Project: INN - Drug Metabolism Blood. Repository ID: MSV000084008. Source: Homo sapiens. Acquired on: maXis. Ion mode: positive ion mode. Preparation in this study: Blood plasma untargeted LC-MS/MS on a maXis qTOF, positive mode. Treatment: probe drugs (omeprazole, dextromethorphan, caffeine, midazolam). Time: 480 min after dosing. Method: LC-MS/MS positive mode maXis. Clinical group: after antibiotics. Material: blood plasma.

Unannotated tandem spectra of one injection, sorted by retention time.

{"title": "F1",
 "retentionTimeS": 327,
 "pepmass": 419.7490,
 "msms": [[293.0856, 34], [253.0989, 37], [225.0760, 41], [209.0469, 39], [191.0360, 92], [186.9829, 30], [185.8884, 31], [185.0731, 32], [184.0754, 100], [181.0298, 35], [156.9623, 41], [155.0208, 42], [151.9927, 44], [86.0970, 52]]}

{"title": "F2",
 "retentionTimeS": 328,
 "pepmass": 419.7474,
 "msms": [[401.3498, 41], [373.7012, 41], [363.1667, 40], [265.0711, 35], [245.0475, 32], [211.0292, 63], [211.0041, 33], [209.0880, 31], [184.0803, 100], [182.9956, 33], [181.0165, 40], [169.0204, 66], [163.0164, 79], [80.9499, 31]]}

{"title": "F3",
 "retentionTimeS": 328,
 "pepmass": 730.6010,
 "msms": [[730.5922, 11], [686.4947, 4], [587.5276, 6], [442.1742, 3], [390.2805, 3], [382.3089, 3], [370.3586, 4], [369.3574, 3], [338.2769, 5], [337.2746, 13], [307.2953, 3], [185.0755, 13], [184.0757, 100], [184.0325, 5]]}

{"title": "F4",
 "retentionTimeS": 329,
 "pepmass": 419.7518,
 "msms": [[363.1754, 52], [338.1633, 28], [267.0887, 27], [265.0817, 27], [263.0850, 38], [251.9957, 27], [233.0828, 31], [210.0981, 38], [191.0122, 36], [189.0000, 30], [184.0781, 100], [174.9870, 26], [163.0162, 55], [122.9756, 33]]}

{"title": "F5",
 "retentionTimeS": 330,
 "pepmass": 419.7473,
 "msms": [[361.1706, 23], [352.6862, 15], [294.0828, 15], [246.0560, 16], [225.0393, 17], [216.9985, 17], [212.0225, 18], [197.0102, 17], [193.0032, 15], [185.0105, 40], [184.0759, 100], [169.0180, 17], [169.0021, 16], [163.0162, 21]]}

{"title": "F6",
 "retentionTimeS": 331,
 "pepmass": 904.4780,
 "msms": [[904.4818, 98], [781.5691, 12], [756.3531, 14], [627.5424, 16], [469.0245, 13], [397.1171, 12], [326.0101, 12], [306.9767, 17], [305.9830, 100], [303.9937, 16], [277.9707, 13], [243.9194, 15], [218.8770, 14], [184.0801, 44]]}

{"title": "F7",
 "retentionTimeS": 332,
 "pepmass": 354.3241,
 "msms": [[354.3253, 42], [349.3178, 24], [332.3081, 9], [331.3059, 100], [314.3021, 14], [313.2932, 28], [262.2327, 10], [233.2487, 9], [187.1534, 8], [122.0715, 10], [111.0657, 10], [100.0643, 8], [89.0417, 9], [77.0077, 12]]}

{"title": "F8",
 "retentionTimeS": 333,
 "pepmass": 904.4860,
 "msms": [[904.4741, 100], [902.4977, 11], [623.1866, 12], [602.2695, 11], [589.1679, 11], [587.5660, 11], [587.2654, 12], [505.3517, 14], [367.1077, 14], [321.0169, 11], [306.9830, 33], [305.9782, 76], [277.9641, 18], [184.0752, 11]]}

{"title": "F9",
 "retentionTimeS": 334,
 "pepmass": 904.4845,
 "msms": [[904.4759, 99], [902.4360, 14], [699.0992, 11], [667.5275, 13], [614.5984, 11], [546.6467, 12], [331.0520, 13], [321.0048, 11], [311.0255, 11], [307.9754, 14], [306.9863, 24], [305.9864, 100], [242.9145, 13], [184.0768, 26]]}

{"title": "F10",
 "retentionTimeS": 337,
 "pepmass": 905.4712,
 "msms": [[905.4775, 65], [903.5122, 15], [856.6841, 11], [802.5116, 20], [649.5181, 11], [560.1249, 12], [528.1803, 13], [526.3441, 15], [306.9837, 17], [305.9813, 100], [303.9944, 15], [277.9634, 14], [247.1703, 18], [184.0745, 36]]}

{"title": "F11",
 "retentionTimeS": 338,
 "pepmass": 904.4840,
 "msms": [[904.4713, 80], [902.4759, 12], [900.4633, 9], [844.4438, 8], [831.3710, 8], [804.5311, 15], [759.4779, 8], [602.2453, 8], [526.3190, 12], [505.3581, 8], [306.9854, 18], [305.9835, 100], [185.0661, 7], [184.0710, 12]]}

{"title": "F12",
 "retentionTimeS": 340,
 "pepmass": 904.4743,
 "msms": [[904.4774, 79], [902.5015, 12], [760.5051, 15], [760.4511, 13], [721.4781, 14], [619.4571, 11], [418.7634, 13], [305.9792, 100], [303.9886, 36], [289.9855, 16], [268.0171, 11], [246.9219, 11], [236.0949, 10], [184.0734, 11]]}

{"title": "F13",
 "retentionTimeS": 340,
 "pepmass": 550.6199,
 "msms": [[548.4975, 44], [484.6711, 56], [478.3395, 66], [464.6693, 90], [377.0420, 56], [352.2012, 76], [337.2137, 44], [298.3498, 68], [294.2347, 74], [279.0866, 62], [226.9504, 64], [196.0654, 46], [187.0309, 100], [130.0771, 56]]}

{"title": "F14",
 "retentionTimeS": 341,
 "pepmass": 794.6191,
 "msms": [[794.6158, 15], [792.5837, 18], [791.5630, 7], [790.6104, 6], [725.5508, 3], [655.5771, 2], [653.5593, 3], [650.5238, 3], [622.4930, 4], [502.3246, 3], [478.3453, 3], [342.1649, 2], [185.0790, 7], [184.0749, 100]]}

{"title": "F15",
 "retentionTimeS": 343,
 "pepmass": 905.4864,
 "msms": [[905.4812, 61], [902.5079, 9], [754.5239, 9], [734.3378, 8], [704.7055, 8], [678.3458, 8], [603.2523, 12], [602.2416, 13], [341.2947, 8], [306.9781, 14], [305.9811, 100], [303.9865, 7], [184.0788, 14], [147.9732, 8]]}

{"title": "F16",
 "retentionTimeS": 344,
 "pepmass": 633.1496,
 "msms": [[633.1526, 100], [631.5289, 5], [447.1254, 9], [441.5287, 4], [374.1056, 11], [373.1000, 12], [372.1056, 5], [359.0649, 5], [357.0644, 9], [356.0694, 4], [355.0794, 5], [299.0844, 8], [226.0654, 6], [225.0664, 9]]}

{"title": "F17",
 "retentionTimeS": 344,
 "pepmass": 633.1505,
 "msms": [[633.1529, 100], [631.4899, 3], [447.1216, 6], [447.0896, 4], [374.1006, 11], [373.0959, 11], [372.1143, 3], [371.1061, 8], [357.0686, 7], [356.0735, 6], [355.0800, 4], [301.0590, 3], [266.1344, 4], [184.8871, 5]]}

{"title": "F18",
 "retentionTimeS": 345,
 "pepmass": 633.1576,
 "msms": [[633.1512, 100], [615.4890, 10], [447.1337, 9], [373.1030, 11], [372.8481, 14], [372.0987, 15], [371.0704, 11], [355.0583, 9], [334.1714, 12], [288.1787, 15], [281.0528, 13], [225.0738, 19], [223.0667, 9], [213.8845, 10]]}

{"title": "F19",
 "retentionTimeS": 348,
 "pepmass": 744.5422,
 "msms": [[744.5458, 15], [742.5682, 30], [655.3515, 7], [604.5353, 23], [603.5370, 100], [601.5704, 8], [597.4182, 6], [338.2799, 7], [333.9353, 6], [306.2848, 7], [238.1104, 7], [185.0815, 12], [184.0761, 81], [86.0998, 10]]}

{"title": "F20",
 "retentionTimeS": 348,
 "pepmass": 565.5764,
 "msms": [[563.3192, 46], [562.5858, 31], [458.6612, 33], [327.3406, 81], [311.3107, 46], [310.3130, 88], [309.9300, 29], [309.3266, 33], [299.3069, 78], [283.2757, 33], [282.2763, 100], [281.2969, 49], [200.0990, 29], [99.1154, 34]]}

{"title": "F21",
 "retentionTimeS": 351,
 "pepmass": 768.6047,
 "msms": [[766.5776, 23], [629.5366, 4], [628.5354, 9], [627.5300, 22], [625.5085, 8], [369.3510, 4], [361.2140, 3], [341.3117, 5], [272.2638, 3], [185.0774, 13], [184.1082, 3], [184.0759, 100], [164.0082, 6], [126.1326, 4]]}

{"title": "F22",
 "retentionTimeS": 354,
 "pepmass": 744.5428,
 "msms": [[744.5496, 24], [742.5838, 9], [742.4527, 10], [605.5562, 8], [604.5311, 41], [603.5321, 91], [602.5312, 8], [529.3253, 7], [502.3369, 9], [369.2148, 9], [363.3009, 8], [306.2778, 12], [184.0750, 100], [123.1199, 8]]}

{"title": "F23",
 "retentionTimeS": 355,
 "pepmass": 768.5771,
 "msms": [[766.5790, 10], [766.5311, 12], [691.4070, 3], [627.5324, 6], [626.5663, 3], [625.5213, 4], [618.9679, 3], [604.5248, 4], [559.5142, 3], [482.2299, 4], [268.9041, 4], [204.1792, 3], [184.0750, 100], [146.9808, 3]]}

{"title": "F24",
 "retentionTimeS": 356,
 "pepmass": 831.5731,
 "msms": [[831.5685, 13], [828.5498, 5], [774.5206, 3], [772.5004, 4], [771.5019, 9], [650.5228, 2], [649.4863, 2], [648.5070, 9], [647.5078, 11], [369.3666, 2], [185.0777, 7], [184.0756, 100], [184.0051, 2], [146.9834, 8]]}

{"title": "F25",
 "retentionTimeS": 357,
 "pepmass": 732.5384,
 "msms": [[730.5507, 2], [729.5141, 2], [667.9938, 2], [620.6369, 2], [607.2546, 2], [596.5105, 2], [504.6586, 3], [484.2687, 2], [391.3690, 2], [373.2337, 2], [235.0361, 2], [190.9083, 2], [185.0799, 8], [184.0750, 100]]}

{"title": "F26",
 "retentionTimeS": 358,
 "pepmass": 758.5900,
 "msms": [[756.5464, 2], [755.5392, 1], [185.0799, 6], [184.0750, 100], [125.0009, 1]]}

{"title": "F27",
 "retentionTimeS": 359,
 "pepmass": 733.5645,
 "msms": [[733.5552, 11], [731.6123, 3], [730.5779, 2], [667.5361, 2], [555.4095, 1], [479.3131, 1], [478.3378, 1], [379.1982, 2], [337.1307, 1], [186.0820, 2], [185.0774, 9], [184.0746, 100], [172.0358, 1], [86.0983, 2]]}

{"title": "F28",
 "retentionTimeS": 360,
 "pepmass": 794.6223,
 "msms": [[792.5664, 9], [791.6255, 5], [791.5660, 3], [790.5905, 7], [654.5509, 3], [653.5500, 4], [562.7946, 3], [391.3017, 5], [356.2976, 3], [247.1731, 3], [239.0787, 5], [209.1631, 5], [185.0771, 9], [184.0754, 100]]}

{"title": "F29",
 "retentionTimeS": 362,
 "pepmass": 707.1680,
 "msms": [[707.1688, 100], [705.5936, 14], [704.6014, 5], [703.5366, 5], [664.4530, 10], [433.0897, 5], [431.0809, 8], [375.0882, 5], [373.1066, 7], [371.0988, 9], [225.0668, 9], [184.0746, 72], [167.0573, 4], [160.0914, 4]]}

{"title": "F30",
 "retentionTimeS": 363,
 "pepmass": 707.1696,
 "msms": [[707.1679, 100], [705.5886, 7], [663.4380, 5], [448.1210, 4], [447.1203, 4], [375.0945, 4], [373.1044, 8], [357.0711, 6], [356.0701, 4], [355.0720, 7], [297.0867, 5], [223.0662, 7], [185.0732, 4], [184.0738, 52]]}

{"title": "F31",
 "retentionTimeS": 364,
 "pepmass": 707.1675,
 "msms": [[707.1712, 100], [705.5901, 17], [705.4634, 8], [704.5718, 7], [703.5911, 13], [663.4560, 7], [607.3779, 6], [563.5336, 5], [447.1105, 5], [372.1069, 10], [357.0650, 6], [225.0641, 6], [185.0800, 9], [184.0739, 79]]}

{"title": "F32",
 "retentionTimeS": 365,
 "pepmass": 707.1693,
 "msms": [[707.1696, 66], [705.5802, 14], [704.5806, 8], [703.5811, 16], [663.4550, 26], [607.3965, 8], [447.1224, 14], [431.0974, 10], [417.0372, 8], [398.6864, 8], [371.1020, 12], [359.0316, 9], [184.0751, 100], [125.0061, 9]]}

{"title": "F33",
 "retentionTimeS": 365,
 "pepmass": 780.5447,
 "msms": [[780.5504, 20], [778.5760, 1], [777.5695, 1], [722.4848, 3], [721.4745, 2], [598.4852, 1], [597.4805, 3], [185.0790, 5], [184.0759, 100], [125.0014, 1]]}

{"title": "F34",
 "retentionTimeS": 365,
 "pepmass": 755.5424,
 "msms": [[752.5645, 1], [611.5485, 1], [393.2921, 1], [392.2929, 3], [362.2788, 2], [361.2764, 8], [185.0783, 5], [184.0751, 100], [125.0005, 2]]}

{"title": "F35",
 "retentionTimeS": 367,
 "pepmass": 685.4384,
 "msms": [[685.4382, 100], [678.1819, 8], [644.7967, 5], [619.5325, 6], [500.0419, 5], [495.4250, 8], [371.1050, 5], [332.2221, 6], [317.2159, 5], [309.1280, 5], [255.0278, 5], [253.0241, 6], [200.9892, 6], [184.0768, 7]]}

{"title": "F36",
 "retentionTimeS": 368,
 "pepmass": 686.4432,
 "msms": [[686.4427, 100], [684.4540, 10], [684.2679, 8], [647.3958, 8], [640.8322, 8], [559.5395, 11], [483.7777, 9], [481.5785, 9], [315.3156, 9], [286.0343, 9], [282.8224, 9], [248.9947, 8], [178.8843, 9], [175.0406, 8]]}

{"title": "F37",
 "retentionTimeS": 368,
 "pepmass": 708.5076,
 "msms": [[706.5279, 58], [705.5754, 18], [664.4567, 41], [663.4660, 27], [607.3894, 22], [551.3395, 26], [521.2841, 13], [495.2712, 18], [439.2013, 22], [434.6859, 16], [370.3564, 15], [307.2534, 12], [190.9078, 12], [184.0771, 100]]}

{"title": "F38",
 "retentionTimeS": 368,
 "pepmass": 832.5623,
 "msms": [[832.5742, 14], [830.5651, 42], [830.4959, 4], [773.5201, 5], [772.4988, 8], [771.4937, 13], [649.5196, 4], [648.5029, 14], [647.5043, 18], [549.3121, 3], [381.1268, 3], [184.0751, 100], [146.9836, 5], [124.9998, 7]]}

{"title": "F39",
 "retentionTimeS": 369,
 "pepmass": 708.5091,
 "msms": [[708.5023, 14], [706.5533, 14], [665.4673, 7], [664.4755, 7], [663.4564, 21], [607.3823, 27], [551.3232, 9], [385.3456, 6], [313.9156, 6], [263.2439, 5], [186.1267, 5], [184.0728, 100], [161.1308, 7], [140.9756, 5]]}

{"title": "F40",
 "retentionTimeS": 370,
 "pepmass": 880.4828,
 "msms": [[880.4724, 100], [878.7057, 21], [878.5206, 12], [878.4670, 16], [876.7064, 9], [811.6017, 8], [782.5513, 8], [425.1773, 7], [307.9892, 10], [306.9813, 19], [305.9828, 70], [283.9927, 12], [229.1510, 8], [184.0731, 26]]}

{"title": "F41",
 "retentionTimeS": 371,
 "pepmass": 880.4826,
 "msms": [[880.4805, 63], [878.4901, 21], [709.3314, 12], [643.5215, 10], [564.2655, 12], [547.1516, 10], [538.5372, 11], [536.7453, 9], [485.6705, 10], [307.9864, 13], [305.9793, 100], [303.9883, 11], [289.9832, 11], [184.0799, 23]]}

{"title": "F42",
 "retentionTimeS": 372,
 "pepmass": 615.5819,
 "msms": [[615.5780, 100], [613.4507, 10], [559.5215, 8], [557.4872, 8], [542.8068, 8], [451.2136, 8], [376.8853, 10], [338.2441, 9], [308.8290, 10], [302.1411, 8], [284.8080, 11], [263.8970, 9], [184.0725, 8], [82.9462, 8]]}

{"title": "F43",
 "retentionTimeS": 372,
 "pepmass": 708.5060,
 "msms": [[708.5085, 65], [706.5406, 26], [705.5977, 21], [705.5302, 10], [665.4554, 33], [664.4533, 50], [663.4525, 100], [608.3953, 12], [607.3939, 62], [551.3282, 68], [496.2783, 26], [495.2531, 8], [439.2044, 11], [184.0737, 49]]}

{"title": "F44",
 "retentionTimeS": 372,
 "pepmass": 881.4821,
 "msms": [[881.4794, 40], [879.5777, 9], [878.7087, 13], [878.4726, 7], [872.3812, 7], [816.5513, 8], [754.5995, 9], [635.0754, 7], [305.9837, 100], [305.9205, 14], [221.0776, 9], [185.0836, 12], [184.0732, 18], [146.9889, 9]]}

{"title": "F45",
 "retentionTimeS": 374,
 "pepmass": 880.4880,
 "msms": [[878.4805, 15], [856.9709, 10], [711.7968, 10], [554.1069, 12], [354.9040, 10], [306.9835, 17], [305.9821, 100], [286.9669, 10], [262.8419, 11], [231.0892, 10], [217.1407, 10], [217.1102, 14], [184.0739, 38], [101.0954, 11]]}

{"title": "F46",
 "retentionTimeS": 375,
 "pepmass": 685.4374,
 "msms": [[685.4364, 100], [683.4459, 1]]}

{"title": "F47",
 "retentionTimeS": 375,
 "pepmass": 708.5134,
 "msms": [[708.5143, 55], [665.4506, 15], [664.4544, 48], [663.4549, 100], [609.3959, 6], [608.4030, 28], [607.3931, 47], [553.3322, 8], [552.3340, 17], [551.3260, 39], [496.2593, 7], [495.2629, 34], [439.2063, 18], [184.0774, 21]]}

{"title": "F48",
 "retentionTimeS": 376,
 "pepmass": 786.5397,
 "msms": [[786.5330, 1], [784.5814, 28], [783.5686, 13], [782.5670, 14], [663.4659, 3], [607.4034, 3], [186.0791, 2], [185.0791, 8], [184.0755, 100], [146.9831, 1], [124.9971, 1], [124.0909, 5], [123.0924, 3]]}

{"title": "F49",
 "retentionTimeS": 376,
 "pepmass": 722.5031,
 "msms": [[702.4402, 1], [687.4507, 2], [686.4379, 28], [685.4343, 100], [664.4592, 2], [664.4127, 2], [663.4541, 10], [608.3996, 1], [607.3925, 6], [551.3285, 3], [495.2617, 1], [362.2796, 1], [307.1995, 1], [178.1791, 2]]}

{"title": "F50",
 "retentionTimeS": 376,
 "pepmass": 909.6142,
 "msms": [[907.4920, 25], [906.5031, 17], [905.4768, 16], [897.5521, 10], [865.2948, 10], [686.4319, 9], [685.4414, 30], [307.9962, 8], [305.9796, 37], [283.9974, 8], [249.1659, 9], [248.1713, 9], [247.1704, 100], [124.0891, 50]]}

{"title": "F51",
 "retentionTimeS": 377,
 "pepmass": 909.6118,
 "msms": [[906.4908, 8], [786.5598, 7], [781.5518, 18], [780.5441, 23], [751.9789, 7], [685.4481, 7], [587.4058, 8], [445.1277, 9], [305.9798, 18], [248.1706, 8], [247.1700, 100], [244.2667, 9], [243.1255, 7], [124.0869, 46]]}

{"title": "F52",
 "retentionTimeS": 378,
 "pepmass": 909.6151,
 "msms": [[907.4734, 27], [906.4853, 15], [905.7116, 15], [865.2597, 18], [796.4741, 12], [788.5249, 12], [780.5490, 41], [685.4407, 21], [492.9407, 12], [363.2235, 14], [306.9778, 14], [248.1681, 21], [247.1678, 100], [124.0858, 38]]}

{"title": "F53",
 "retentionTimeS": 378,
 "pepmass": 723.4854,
 "msms": [[687.4421, 5], [686.4363, 35], [685.4360, 100], [665.4553, 2], [664.4590, 4], [663.4550, 11], [607.3923, 4], [552.3247, 1], [551.3246, 4], [496.2764, 1], [495.2672, 3]]}

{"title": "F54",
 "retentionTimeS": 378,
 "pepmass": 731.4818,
 "msms": [[731.4733, 5], [728.5131, 8], [689.4442, 5], [688.4554, 16], [687.4433, 60], [686.4335, 33], [686.3116, 5], [499.3744, 5], [370.3573, 5], [339.1642, 5], [338.2831, 4], [185.0803, 4], [184.0748, 100], [132.1072, 4]]}

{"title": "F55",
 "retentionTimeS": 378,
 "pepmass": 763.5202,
 "msms": [[761.5800, 8], [760.5802, 31], [759.5715, 32], [742.1226, 1], [577.4216, 1], [325.1411, 1], [186.0805, 2], [185.0796, 19], [184.0752, 100], [125.0031, 1], [102.0779, 2], [101.0714, 30], [97.0775, 2], [86.0939, 1]]}

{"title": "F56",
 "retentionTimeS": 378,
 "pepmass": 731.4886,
 "msms": [[728.5157, 8], [689.4504, 5], [688.4855, 3], [688.4377, 9], [687.5767, 4], [687.4444, 66], [686.4362, 46], [596.4447, 4], [545.4537, 5], [504.3293, 3], [402.7236, 3], [186.0817, 4], [184.0744, 100], [139.9689, 3]]}

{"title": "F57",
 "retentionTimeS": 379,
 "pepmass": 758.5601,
 "msms": [[758.5710, 54], [185.0800, 5], [184.0754, 100], [125.0020, 1], [101.0716, 2]]}

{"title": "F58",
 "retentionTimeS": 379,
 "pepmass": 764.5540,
 "msms": [[761.5756, 4], [760.5784, 17], [575.5080, 4], [562.7859, 4], [391.0879, 4], [364.8859, 3], [187.0871, 3], [186.0788, 6], [185.0770, 12], [184.0759, 100], [125.0028, 7], [102.0697, 5], [101.0714, 62], [100.1150, 4]]}

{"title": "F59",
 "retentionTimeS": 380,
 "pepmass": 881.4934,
 "msms": [[881.4891, 61], [878.8301, 17], [859.5285, 16], [720.4473, 25], [685.4194, 20], [578.2578, 14], [478.3407, 16], [431.1118, 16], [305.9813, 100], [283.9015, 14], [217.1120, 20], [217.0808, 17], [184.0805, 18], [80.9507, 14]]}

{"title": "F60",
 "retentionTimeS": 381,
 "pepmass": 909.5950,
 "msms": [[907.4863, 13], [906.4954, 12], [865.3148, 14], [840.6350, 8], [780.5596, 17], [722.4859, 8], [685.4201, 10], [597.4916, 8], [558.1304, 8], [406.8786, 10], [306.9852, 9], [305.9858, 11], [247.1675, 100], [124.0887, 35]]}

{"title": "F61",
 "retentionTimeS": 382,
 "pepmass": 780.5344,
 "msms": [[722.4769, 10], [721.4773, 21], [599.4727, 3], [598.4890, 8], [597.4840, 22], [576.5098, 4], [575.4998, 12], [356.3016, 4], [356.0723, 4], [300.0585, 2], [185.0768, 5], [184.0747, 100], [146.9829, 15], [116.1168, 3]]}

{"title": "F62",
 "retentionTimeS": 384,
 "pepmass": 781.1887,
 "msms": [[781.1890, 48], [722.4871, 9], [721.4760, 21], [597.4885, 18], [575.5081, 8], [373.1059, 6], [372.1053, 6], [357.0692, 7], [356.0743, 7], [355.0754, 5], [301.0617, 5], [185.0765, 6], [184.0757, 100], [146.9830, 13]]}

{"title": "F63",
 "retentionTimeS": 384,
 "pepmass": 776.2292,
 "msms": [[721.4760, 37], [597.4854, 51], [445.1280, 49], [372.1059, 27], [371.1019, 91], [359.0319, 27], [356.0724, 31], [355.0711, 100], [341.0171, 36], [299.0636, 29], [285.0123, 32], [223.0674, 33], [184.0748, 54], [146.9842, 25]]}

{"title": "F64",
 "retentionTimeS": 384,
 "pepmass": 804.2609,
 "msms": [[802.5628, 4], [801.5578, 4], [747.4988, 12], [746.4818, 3], [745.4711, 11], [623.5033, 6], [623.4247, 4], [622.4910, 4], [621.4890, 16], [541.0859, 3], [185.0745, 4], [184.0751, 100], [184.0343, 4], [146.9829, 4]]}

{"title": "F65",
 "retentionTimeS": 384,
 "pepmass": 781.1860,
 "msms": [[781.1871, 39], [722.4800, 10], [721.4806, 22], [598.4892, 6], [597.4882, 17], [575.5034, 10], [373.1061, 4], [372.1031, 4], [371.1034, 4], [357.0694, 4], [355.0720, 9], [185.0761, 4], [184.0748, 100], [146.9829, 12]]}

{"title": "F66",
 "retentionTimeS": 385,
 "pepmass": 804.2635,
 "msms": [[801.5510, 6], [745.4733, 8], [623.5086, 8], [622.4873, 4], [621.4919, 8], [601.5276, 4], [543.1303, 4], [492.2546, 4], [185.0778, 6], [184.0754, 100], [175.0796, 4], [146.9815, 5], [86.0979, 5], [82.9453, 4]]}

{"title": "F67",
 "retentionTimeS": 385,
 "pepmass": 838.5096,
 "msms": [[838.5077, 19], [836.6115, 18], [835.6489, 14], [835.6007, 20], [834.5891, 45], [781.5526, 25], [780.5540, 40], [721.4815, 16], [651.5318, 12], [597.4839, 14], [575.5031, 19], [185.0671, 14], [184.0753, 100], [173.0808, 13]]}

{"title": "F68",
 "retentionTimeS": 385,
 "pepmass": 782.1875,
 "msms": [[782.1887, 11], [780.5513, 84], [723.4849, 3], [722.4773, 11], [721.4705, 15], [598.4875, 7], [597.4869, 17], [576.5023, 4], [575.5010, 5], [447.1194, 4], [185.0804, 10], [184.0753, 100], [146.9823, 7], [124.0884, 3]]}

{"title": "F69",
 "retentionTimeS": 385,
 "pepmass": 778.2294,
 "msms": [[722.4794, 33], [721.4776, 43], [598.4894, 22], [597.4843, 39], [575.4972, 17], [431.0997, 8], [371.1068, 27], [355.0756, 19], [300.0697, 8], [297.0840, 8], [223.0650, 12], [184.0748, 100], [146.9826, 33], [125.0004, 8]]}

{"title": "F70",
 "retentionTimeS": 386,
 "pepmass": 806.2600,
 "msms": [[804.5530, 11], [749.5195, 2], [747.5029, 6], [745.4654, 5], [624.5013, 5], [623.4966, 3], [622.4869, 3], [621.4948, 5], [575.5036, 2], [478.7641, 2], [471.9229, 3], [185.0791, 9], [184.0756, 100], [146.9810, 3]]}

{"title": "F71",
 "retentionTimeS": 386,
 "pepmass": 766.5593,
 "msms": [[764.5449, 5], [764.1913, 5], [705.4739, 5], [629.5410, 9], [607.0646, 5], [388.3691, 6], [264.8524, 4], [184.0749, 100], [184.0397, 5], [164.0096, 4], [109.0817, 5], [102.1272, 5], [101.0725, 87], [80.9468, 5]]}

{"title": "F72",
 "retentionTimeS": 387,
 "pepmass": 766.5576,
 "msms": [[763.4939, 5], [762.6030, 5], [729.0051, 5], [711.5265, 5], [579.3849, 5], [499.9582, 5], [433.7491, 7], [433.1532, 5], [369.3453, 5], [325.9230, 5], [185.0790, 5], [184.0750, 100], [102.0763, 16], [101.0725, 45]]}

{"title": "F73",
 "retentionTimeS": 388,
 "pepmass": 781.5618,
 "msms": [[781.5557, 36], [723.4847, 3], [722.4794, 8], [721.4750, 19], [598.4979, 5], [597.4832, 20], [576.5069, 3], [575.5103, 10], [185.0765, 4], [184.0751, 100], [146.9829, 11], [125.0013, 2], [123.1172, 2], [86.0964, 5]]}

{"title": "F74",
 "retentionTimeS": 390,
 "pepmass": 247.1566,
 "msms": [[235.8975, 5], [204.9900, 4], [201.8989, 4], [189.1123, 3], [165.1161, 5], [125.0901, 14], [124.0884, 100], [124.0664, 5], [118.9699, 7], [80.9476, 10]]}

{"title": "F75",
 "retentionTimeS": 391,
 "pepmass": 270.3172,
 "msms": [[270.3196, 100], [254.2470, 12], [232.1259, 11], [223.0935, 7], [196.1362, 8], [193.2090, 7], [187.2258, 8], [133.9753, 6], [131.9757, 8]]}

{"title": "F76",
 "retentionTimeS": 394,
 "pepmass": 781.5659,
 "msms": [[723.4863, 6], [722.4765, 9], [721.4745, 28], [599.4991, 5], [598.4902, 11], [597.4886, 16], [575.5026, 13], [465.2349, 3], [386.8430, 3], [186.0829, 3], [185.0737, 9], [184.0757, 100], [146.9838, 10], [104.1105, 3]]}

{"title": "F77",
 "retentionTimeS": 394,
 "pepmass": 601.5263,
 "msms": [[601.5261, 100], [599.5223, 10], [515.3658, 9], [474.9308, 8], [447.2924, 11], [433.0802, 9], [331.1891, 11], [318.9977, 11], [211.9890, 9], [195.0005, 10], [147.0071, 9], [129.9809, 8], [115.9689, 11], [107.9655, 11]]}

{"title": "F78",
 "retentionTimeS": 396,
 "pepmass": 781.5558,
 "msms": [[781.5546, 51], [779.4875, 3], [722.4809, 11], [722.4237, 4], [721.4755, 30], [598.4822, 11], [597.4848, 31], [576.5116, 4], [575.5014, 13], [465.2419, 3], [208.8948, 3], [185.0798, 5], [184.0749, 100], [146.9834, 20]]}

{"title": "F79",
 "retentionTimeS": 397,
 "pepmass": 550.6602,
 "msms": [[548.3488, 73], [486.3893, 67], [441.8243, 48], [390.3721, 48], [341.2567, 67], [305.1260, 60], [300.8075, 48], [298.3515, 89], [295.1171, 57], [216.9257, 49], [184.1826, 59], [135.1200, 46], [95.0735, 60], [80.9479, 100]]}

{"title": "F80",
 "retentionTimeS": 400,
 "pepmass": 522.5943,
 "msms": [[522.5978, 100], [520.3948, 6], [519.4412, 7], [479.1335, 7], [455.9586, 10], [447.3147, 5], [424.0469, 8], [357.2079, 6], [254.1326, 8], [243.8898, 10], [216.9214, 10], [215.0767, 7], [195.9742, 6], [190.9071, 14]]}

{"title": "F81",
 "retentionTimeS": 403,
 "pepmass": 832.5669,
 "msms": [[832.5776, 53], [830.5696, 100], [830.5019, 11], [829.5337, 11], [790.9726, 13], [774.5092, 14], [771.4966, 26], [721.4666, 10], [647.4971, 29], [343.7996, 13], [323.0372, 13], [203.0453, 14], [184.0778, 13], [146.9821, 12]]}

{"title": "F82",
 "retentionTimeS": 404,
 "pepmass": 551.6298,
 "msms": [[551.6293, 100], [549.3875, 10], [549.3336, 13], [548.5452, 9], [492.1707, 9], [484.4358, 11], [379.3461, 9], [327.3357, 9], [313.2740, 8], [295.2780, 8], [268.9577, 9], [201.1639, 10], [130.9924, 8], [115.1574, 8]]}

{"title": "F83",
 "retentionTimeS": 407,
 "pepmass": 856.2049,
 "msms": [[856.2048, 100], [840.1432, 13], [687.5935, 12], [447.1291, 26], [431.1002, 14], [429.0898, 17], [373.1029, 17], [357.0654, 11], [356.0717, 19], [355.0722, 24], [299.0609, 14], [285.0058, 12], [269.0018, 14], [167.0572, 13]]}

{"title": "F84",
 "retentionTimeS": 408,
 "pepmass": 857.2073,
 "msms": [[857.2029, 59], [855.5194, 6], [855.2087, 100], [854.0120, 7], [797.4822, 6], [503.3299, 7], [375.1026, 8], [374.1046, 9], [373.1115, 11], [371.0996, 7], [357.0682, 7], [356.0712, 9], [300.0604, 6], [224.0713, 13]]}

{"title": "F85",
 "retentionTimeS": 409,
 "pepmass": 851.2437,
 "msms": [[849.5314, 13], [781.5445, 17], [780.5490, 49], [446.1320, 15], [445.1266, 27], [429.0862, 34], [373.1042, 16], [371.1021, 100], [356.0783, 26], [355.0706, 60], [301.0566, 16], [299.0658, 19], [281.0499, 38], [266.9949, 14]]}

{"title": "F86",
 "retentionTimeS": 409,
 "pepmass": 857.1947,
 "msms": [[855.4581, 10], [855.1986, 100], [855.0660, 13], [853.5123, 13], [777.9268, 11], [517.0643, 13], [449.1139, 12], [381.2903, 12], [374.0912, 15], [371.1049, 22], [341.0179, 12], [268.0027, 21], [225.0662, 15], [207.0937, 10]]}

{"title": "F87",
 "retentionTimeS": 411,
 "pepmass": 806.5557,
 "msms": [[806.5674, 43], [804.5637, 18], [748.4996, 8], [747.4945, 19], [746.5016, 10], [745.4615, 7], [625.5087, 9], [623.4956, 13], [571.4694, 7], [478.3223, 8], [264.2752, 7], [185.0783, 7], [184.0740, 100], [137.0632, 7]]}

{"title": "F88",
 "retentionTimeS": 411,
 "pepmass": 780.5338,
 "msms": [[723.4688, 5], [722.4832, 11], [721.4708, 44], [599.4852, 6], [598.4837, 12], [597.4849, 34], [576.5032, 6], [575.4979, 12], [527.2706, 5], [185.0814, 5], [184.0737, 100], [146.9831, 21], [124.9955, 4], [86.0956, 7]]}

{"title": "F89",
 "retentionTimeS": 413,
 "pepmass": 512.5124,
 "msms": [[473.1992, 16], [318.1415, 17], [310.9973, 17], [283.2650, 100], [282.2936, 19], [276.9647, 19], [257.2635, 23], [256.2624, 31], [255.2093, 20], [228.2299, 16], [218.9265, 17], [175.9549, 18], [125.1339, 15], [98.0596, 16]]}

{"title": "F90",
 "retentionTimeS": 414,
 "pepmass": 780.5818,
 "msms": [[722.4743, 54], [721.4796, 95], [599.4979, 14], [598.4857, 49], [597.4906, 100], [575.5055, 35], [503.1790, 14], [456.8482, 13], [385.9297, 12], [356.0946, 12], [184.0737, 88], [153.1300, 13], [146.9823, 73], [86.0960, 20]]}

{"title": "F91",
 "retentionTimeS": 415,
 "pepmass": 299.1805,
 "msms": [[299.1848, 100], [284.3049, 10], [253.1832, 16], [252.8743, 10], [251.9261, 10], [244.0266, 10], [195.1337, 16], [190.9863, 9], [185.8891, 6]]}
